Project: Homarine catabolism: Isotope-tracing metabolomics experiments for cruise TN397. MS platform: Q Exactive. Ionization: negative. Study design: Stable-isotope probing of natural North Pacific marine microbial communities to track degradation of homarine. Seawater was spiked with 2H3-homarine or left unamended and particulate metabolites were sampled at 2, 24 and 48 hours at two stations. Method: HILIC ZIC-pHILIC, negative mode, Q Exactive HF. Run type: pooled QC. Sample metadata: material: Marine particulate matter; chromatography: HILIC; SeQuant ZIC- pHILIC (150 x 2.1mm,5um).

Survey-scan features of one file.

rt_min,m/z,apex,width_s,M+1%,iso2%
11.30,61.002,2.3e5,11,-,-
11.30,61.036,8.7e4,14,-,-
11.30,214.080,8.5e4,22,-,-
11.30,110.024,5.5e4,29,-,-
11.31,280.104,1.6e5,9,-,-
11.31,237.061,7.6e4,14,-,-
11.31,143.034,5.3e4,16,-,-
11.33,535.152,2.5e5,6,-,-
11.33,61.115,2.1e5,11,-,-
11.33,289.054,1.1e5,7,-,-
11.33,289.042,9.5e4,9,-,-
11.33,143.070,4.4e4,28,-,-
11.34,195.050,2.2e5,12,-,-
11.34,441.038,1.5e5,9,-,-
11.36,88.039,2.8e5,9,-,-
11.36,191.056,8.8e4,17,-,-
11.36,98.035,6.1e4,34,-,-
11.36,158.046,5.9e4,15,-,-
11.36,201.078,5.2e4,18,-,-
11.36,151.062,4.9e4,27,-,-
11.36,188.057,4.7e4,12,-,-
11.38,100.003,5.8e4,17,-,-
11.39,331.115,1.8e5,10,-,-
11.39,146.054,4.7e4,7,-,-
11.41,131.045,3.1e5,11,-,-
11.41,287.125,5.2e4,11,-,-
11.42,241.012,4.8e4,5,-,-
11.44,127.050,1.2e5,14,-,-
11.45,115.039,2.5e5,15,-,-
11.45,237.124,9.7e4,115,-,-
11.45,118.050,4.9e4,6,-,-
11.45,228.089,4.2e4,6,-,-
11.47,61.017,2.9e5,5,-,-
11.47,129.030,5.5e4,29,-,-
11.48,173.045,2.7e5,9,-,-
11.48,243.099,1.5e5,12,-,-
11.50,138.032,6.9e4,6,-,-
11.53,71.013,3.9e5,13,-,-
11.53,219.051,1.0e5,10,-,-
11.53,215.033,6.7e4,36,-,-
11.53,78.958,4.4e4,5,-,-
11.55,61.115,2.1e5,14,-,-
11.55,242.080,6.6e4,14,-,-
11.55,61.037,6.0e4,8,-,-
11.55,95.060,4.2e4,19,-,-
11.56,131.035,4.0e5,34,-,-
11.56,78.918,2.0e5,8,-,-
11.56,135.067,1.3e5,6,-,-
11.56,108.056,1.2e5,33,-,-
11.56,146.035,8.9e4,33,-,-
11.56,164.046,8.1e4,9,-,-
11.56,185.083,7.3e4,24,-,-
11.56,210.078,6.9e4,12,-,-
11.56,162.078,6.3e4,7,-,-
11.56,146.054,5.3e4,5,-,-
11.56,179.057,5.0e4,13,-,-
11.58,318.096,4.3e5,11,15,-
11.58,137.046,7.3e4,8,-,-
11.58,294.070,5.4e4,7,-,-
11.59,61.002,2.3e5,6,-,-
11.59,256.096,1.1e5,12,-,-
11.59,292.072,1.0e5,10,-,-
11.59,225.089,6.1e4,20,-,-
11.59,191.057,4.7e4,35,-,-
11.61,132.983,1.2e5,27,-,-
11.61,141.001,8.5e4,13,-,-
11.61,140.965,6.8e4,30,-,-
11.61,156.056,6.7e4,20,-,-
11.61,257.939,5.5e4,5,-,-
11.62,197.022,1.4e5,11,-,-
11.64,146.045,3.3e5,9,-,-
11.64,61.998,1.2e5,55,-,-
11.64,235.953,9.7e4,38,-,-
11.64,61.036,7.7e4,31,-,-
11.67,278.001,8.5e4,7,-,-
11.67,77.968,8.4e4,30,-,-
11.67,150.937,6.7e4,21,-,-
11.67,211.931,5.4e4,5,-,-
11.67,94.997,4.4e4,15,-,-
11.68,104.034,4.0e5,7,-,-
11.68,288.909,1.4e5,13,-,-
11.68,209.934,1.1e5,19,-,-
11.68,214.081,1.0e5,16,-,-
11.70,173.957,3.6e5,16,17,-
11.70,61.002,2.8e5,3,-,-
11.70,96.984,1.5e5,30,-,-
11.70,61.043,5.9e4,15,-,-
11.70,132.953,4.7e4,8,-,-
11.71,76.987,3.2e5,7,-,-
11.71,152.970,6.6e4,29,-,-
11.71,194.939,5.3e4,20,-,-
11.71,174.067,5.1e4,31,-,-
11.73,232.925,4.7e5,12,-,-
11.73,134.960,1.9e5,29,-,-
11.73,194.905,1.8e5,48,-,-
11.73,292.892,9.6e4,12,-,-
11.73,233.924,8.3e4,11,-,-
11.73,110.024,7.1e4,49,-,-
11.74,66.008,3.4e5,24,-,-
11.74,310.902,2.0e5,11,-,-
11.74,114.019,1.5e5,23,-,-
11.74,137.035,1.3e5,25,-,-
11.74,98.035,9.6e4,8,-,-
11.74,115.014,5.1e4,29,-,-
11.74,195.905,5.1e4,7,-,-
11.76,286.912,2.5e5,13,-,-
11.76,174.954,2.3e5,17,-,-
11.76,346.056,1.9e5,17,-,-
11.76,249.970,1.2e5,47,-,-
11.76,155.946,9.8e4,18,-,-
11.76,130.956,8.7e4,19,-,-
11.76,94.931,7.2e4,15,-,-
11.76,212.937,5.2e4,17,-,-
11.76,179.057,4.7e4,15,-,-
11.77,156.943,8.9e4,18,-,-
11.77,167.057,5.4e4,11,-,-
11.77,287.912,4.7e4,11,-,-
11.79,78.966,7.1e4,25,-,-
11.79,183.067,6.8e4,27,-,-
11.79,191.093,6.5e4,20,-,-
11.79,121.059,5.8e4,7,-,-
11.79,205.073,5.6e4,10,-,-
11.79,178.062,5.0e4,37,-,-
11.79,94.040,4.8e4,17,-,-
11.79,169.098,4.6e4,7,-,-
11.79,84.044,4.2e4,15,-,-
11.80,90.009,2.7e5,15,-,-
11.80,119.060,7.9e4,11,-,-
11.80,162.078,6.2e4,22,-,-
11.80,116.034,5.0e4,29,-,-
11.80,211.912,4.9e4,7,-,-
11.80,151.050,4.8e4,12,-,-
11.80,143.070,4.3e4,26,-,-
11.82,122.035,3.2e5,21,-,-
11.82,211.037,3.0e5,10,-,-
11.82,210.078,9.1e4,18,-,-
11.82,216.089,9.1e4,21,-,-
11.82,203.093,5.2e4,11,-,-
11.82,142.040,5.1e4,10,-,-
11.82,132.019,4.9e4,16,-,-
11.82,115.029,4.9e4,16,-,-
11.82,185.046,4.5e4,6,-,-
11.84,111.019,1.4e5,27,-,-
11.84,146.054,7.1e4,8,-,-
11.84,95.060,4.6e4,18,-,-
11.85,158.072,4.5e4,17,-,-
11.87,154.061,4.8e4,25,-,-
11.88,116.927,2.9e5,115,-,-
11.88,188.056,2.1e5,13,-,-
11.88,161.045,1.4e5,21,-,-
11.88,101.035,6.6e4,64,-,-
11.88,164.071,5.1e4,11,-,-
11.88,115.006,4.9e4,7,-,-
11.90,257.939,8.4e4,17,-,-
11.93,125.035,1.5e5,31,-,-
11.94,122.035,3.1e5,9,-,-
11.94,158.046,7.7e4,23,-,-
11.94,228.070,6.8e4,17,-,-
11.94,200.094,6.2e4,29,-,-
11.94,150.030,5.8e4,28,-,-
11.96,61.036,1.4e5,15,-,-
11.96,159.030,4.2e4,6,-,-
11.99,93.028,4.5e4,7,-,-
12.00,84.027,6.6e4,50,-,-
12.00,112.014,6.6e4,39,-,-
12.00,151.062,5.2e4,25,-,-
12.00,337.051,4.9e4,14,-,-
12.02,168.027,2.0e5,15,-,-
12.02,147.042,7.7e4,13,-,-
12.02,188.023,5.3e4,13,-,-
12.03,93.033,4.2e5,9,-,-
12.03,320.011,2.4e5,12,-,-
12.03,315.081,1.1e5,12,-,-
12.03,61.027,1.0e5,51,-,-
12.03,170.996,6.6e4,29,-,-
12.03,157.011,6.3e4,6,-,-
12.03,331.046,5.5e4,11,-,-
12.03,225.089,5.0e4,12,-,-
12.05,61.001,2.8e5,22,-,-
12.06,186.025,2.8e5,17,-,-
12.06,205.159,7.0e4,60,-,-
12.06,129.018,5.7e4,27,-,-
12.08,122.035,3.0e5,10,-,-
12.08,315.069,1.9e5,11,-,-
12.08,137.940,1.2e5,31,-,-
12.08,202.003,1.1e5,15,-,-
12.08,96.959,9.5e4,65,-,-
12.08,165.040,5.6e4,46,-,-
12.08,142.040,4.9e4,8,-,-
12.08,226.891,4.5e4,40,-,-
12.10,194.996,1.5e5,13,-,-
12.10,181.014,1.4e5,14,-,-
12.10,61.027,1.1e5,13,-,-
12.10,488.162,1.0e5,12,-,-
12.10,61.006,7.9e4,9,-,-
12.10,61.043,5.1e4,6,-,-
12.10,117.091,4.6e4,19,-,-
12.11,61.004,7.9e4,5,-,-
12.11,272.054,6.8e4,9,-,-
12.13,61.115,2.4e5,27,-,-
12.14,103.039,5.0e4,5,-,-
12.16,377.086,8.4e4,7,-,-
12.17,341.109,3.9e5,12,-,-
12.20,217.083,8.5e4,12,-,-
12.25,319.060,1.2e5,13,-,-
12.25,339.025,6.6e4,7,-,-
12.25,169.098,4.4e4,17,-,-
12.26,122.035,3.0e5,5,-,-
12.26,152.970,5.5e4,22,-,-
12.26,61.043,5.2e4,16,-,-
12.26,200.094,5.1e4,4,-,-
12.26,121.059,5.0e4,11,-,-
12.26,115.006,4.9e4,13,-,-
12.26,150.030,4.5e4,6,-,-
12.28,131.035,4.3e5,6,-,-
12.28,173.957,1.3e5,19,-,-
12.28,61.036,1.2e5,36,-,-
12.28,158.046,9.5e4,5,-,-
12.28,158.072,7.0e4,21,-,-
12.28,162.078,6.8e4,11,-,-
12.28,61.009,5.8e4,6,-,-
12.29,76.990,1.7e5,29,-,-
12.29,286.912,4.2e4,24,-,-
12.31,75.993,1.5e5,89,-,-
12.31,95.975,6.3e4,38,-,-
12.32,160.061,2.3e5,11,-,-
12.32,244.059,7.8e4,22,-,-
12.34,131.082,8.3e4,9,-,-
12.34,232.925,7.8e4,24,-,-
12.34,174.088,7.8e4,11,-,-
12.36,154.947,3.1e5,30,-,-
12.36,91.039,5.5e4,104,-,-
12.36,209.934,4.4e4,15,-,-
12.37,199.170,4.5e4,14,-,-
12.40,122.035,2.8e5,8,-,-
12.40,88.039,2.3e5,13,-,-
12.42,159.029,8.1e4,36,-,-
12.42,154.011,4.7e4,10,-,-
12.43,172.010,1.1e5,12,-,-
12.45,182.058,5.9e4,19,-,-
12.47,78.958,7.3e4,17,-,-
12.47,97.003,4.5e4,10,-,-
12.47,187.987,4.2e4,9,-,-
12.48,176.046,4.7e4,6,-,-
12.50,429.125,5.6e4,9,-,-
12.50,94.037,5.4e4,24,-,-
12.51,107.024,2.6e5,10,-,-
12.51,137.940,1.5e5,36,-,-
12.53,135.944,3.5e5,114,-,-
12.53,61.115,2.4e5,10,-,-
12.53,126.030,4.3e4,6,-,-
12.54,61.027,7.6e4,16,-,-
12.54,117.020,6.7e4,9,-,-
12.54,162.030,5.3e4,6,-,-
12.54,68.024,5.1e4,8,-,-
12.54,99.969,4.9e4,11,-,-
12.54,109.051,4.7e4,15,-,-
12.54,176.065,4.5e4,8,-,-
12.56,213.074,8.9e4,11,-,-
12.58,80.011,5.5e4,28,-,-
12.58,84.044,5.4e4,7,-,-
12.61,61.001,3.4e5,6,-,-
12.61,112.998,1.6e5,43,-,-
12.62,218.104,5.8e4,7,-,-
12.65,61.036,1.1e5,16,-,-
12.65,82.960,7.3e4,108,-,-
12.65,115.014,6.0e4,35,-,-
12.65,306.050,6.0e4,10,-,-
12.65,115.050,5.4e4,29,-,-
12.65,93.020,4.5e4,10,-,-
12.67,113.023,5.2e4,30,-,-
12.69,134.046,5.6e4,32,-,-
12.73,96.019,6.3e4,32,-,-
12.75,61.017,4.2e5,12,-,-
12.75,146.035,1.2e5,24,-,-
12.75,61.027,6.9e4,7,-,-
12.75,176.082,6.1e4,53,-,-
12.77,193.072,8.1e4,33,-,-
12.78,167.057,4.7e4,48,-,-
12.78,155.035,4.7e4,10,-,-
12.80,61.004,1.1e5,23,-,-
12.80,230.105,5.0e4,25,-,-
12.81,95.024,4.3e5,31,-,-
12.81,171.006,3.2e5,15,-,-
12.81,76.003,1.9e5,26,-,-
12.81,137.940,1.5e5,35,-,-
12.81,214.081,8.6e4,8,-,-
12.81,123.030,8.1e4,16,-,-
12.81,97.003,5.8e4,23,-,-
12.81,227.058,4.6e4,18,-,-
12.83,116.024,2.1e5,31,-,-
12.83,164.046,1.1e5,37,-,-
12.83,199.073,7.2e4,24,-,-
12.83,154.061,5.8e4,15,-,-
12.83,180.077,5.6e4,35,-,-
12.83,131.043,5.1e4,4,-,-
12.85,158.055,4.2e4,16,-,-
12.86,87.008,1.9e5,141,-,-
12.86,99.008,6.8e4,29,-,-
12.88,129.018,7.4e4,19,-,-
12.88,606.075,4.5e4,8,-,-
12.89,323.029,1.1e5,16,-,-
12.91,147.067,3.7e5,46,-,-
12.91,186.078,3.2e5,55,-,-
12.91,160.051,1.9e5,47,-,-
12.91,108.056,1.6e5,33,-,-
12.91,201.078,1.2e5,34,-,-
12.91,178.062,9.5e4,50,-,-
12.91,94.037,4.5e4,12,-,-
12.91,93.019,4.3e4,7,-,-
12.92,61.001,3.9e5,13,-,-
12.92,200.094,1.1e5,24,-,-
12.92,95.060,9.1e4,66,-,-
12.92,203.093,8.9e4,85,-,-
12.92,122.071,6.6e4,13,-,-
12.92,117.045,6.4e4,55,-,-
12.92,176.057,5.3e4,47,-,-
12.92,108.032,4.9e4,25,-,-
12.94,116.928,2.1e5,96,-,-
12.94,167.997,1.2e5,10,-,-
12.94,124.059,4.4e4,10,-,-
12.94,185.046,4.4e4,16,-,-
12.97,275.125,7.1e4,12,-,-
12.99,93.019,5.5e4,12,-,-
13.00,103.039,5.1e4,22,-,-
13.02,120.019,1.3e5,38,-,-
13.02,110.043,1.2e5,49,-,-
13.03,107.024,4.4e5,52,-,-
13.03,108.019,3.9e5,47,-,-
13.03,162.067,2.9e5,55,-,-
13.03,111.019,2.5e5,46,-,-
13.03,146.071,2.4e5,41,-,-
13.03,67.029,2.2e5,55,-,-
13.03,108.056,2.1e5,30,-,-
13.03,187.062,1.8e5,48,-,-
13.03,184.062,1.4e5,15,-,-
13.03,191.093,1.3e5,26,-,-
13.03,210.078,1.2e5,9,-,-
13.03,166.062,1.2e5,43,-,-
13.03,61.027,1.0e5,47,-,-
13.03,156.056,1.0e5,20,-,-
13.03,179.057,8.9e4,26,-,-
13.03,143.035,8.3e4,23,-,-
13.03,132.019,7.7e4,54,-,-
13.03,205.073,7.4e4,32,-,-
13.03,172.070,6.2e4,41,-,-
13.03,176.046,5.9e4,36,-,-
13.03,149.035,5.1e4,14,-,-
13.03,119.048,4.5e4,9,-,-
13.03,199.062,4.5e4,21,-,-
13.05,101.023,2.7e5,15,-,-
13.05,89.013,2.3e5,56,-,-
13.05,341.109,1.2e5,14,-,-
13.05,115.029,1.0e5,9,-,-
13.05,188.057,1.0e5,9,-,-
13.05,110.024,9.3e4,34,-,-
13.05,213.089,9.2e4,27,-,-
13.05,228.089,8.7e4,39,-,-
13.05,225.089,8.7e4,40,-,-
13.05,211.074,6.1e4,16,-,-
13.05,123.067,6.0e4,11,-,-
13.05,123.030,5.0e4,45,-,-
13.05,218.105,4.8e4,18,-,-
13.05,103.029,4.6e4,8,-,-
13.06,276.988,4.8e4,7,-,-
13.08,80.024,7.4e4,25,-,-
13.08,149.054,6.1e4,32,-,-
13.10,125.035,2.4e5,57,-,-
13.10,144.056,2.3e5,55,-,-
13.10,177.078,2.3e5,46,-,-
13.10,113.035,1.6e5,61,-,-
13.10,135.067,1.3e5,36,-,-
13.10,94.004,1.3e5,24,-,-
13.10,158.046,1.2e5,54,-,-
13.10,174.067,1.1e5,60,-,-
13.10,108.039,1.1e5,48,-,-
13.10,214.081,1.1e5,29,-,-
13.10,415.146,1.0e5,11,-,-
13.10,79.029,9.6e4,26,-,-
13.10,174.078,9.4e4,45,-,-
13.10,146.054,9.2e4,14,-,-
13.10,87.019,8.8e4,108,-,-
13.10,94.040,8.3e4,28,-,-
13.10,188.094,8.2e4,10,-,-
13.10,164.082,8.1e4,58,-,-
13.10,116.034,7.1e4,25,-,-
13.10,131.043,6.8e4,30,-,-
13.10,196.062,6.7e4,43,-,-
13.10,151.070,6.0e4,8,-,-
13.10,125.071,5.6e4,42,-,-
13.10,207.088,4.3e4,26,-,-
13.10,107.060,4.2e4,11,-,-
13.11,124.051,4.7e5,57,-,-
13.11,98.024,2.9e5,84,-,-
13.11,138.066,2.8e5,55,-,-
13.11,177.040,2.8e5,14,-,-
13.11,140.046,1.4e5,17,-,-
13.11,100.039,1.2e5,76,-,-
13.11,115.014,7.6e4,22,-,-
13.13,65.997,3.7e5,20,-,-
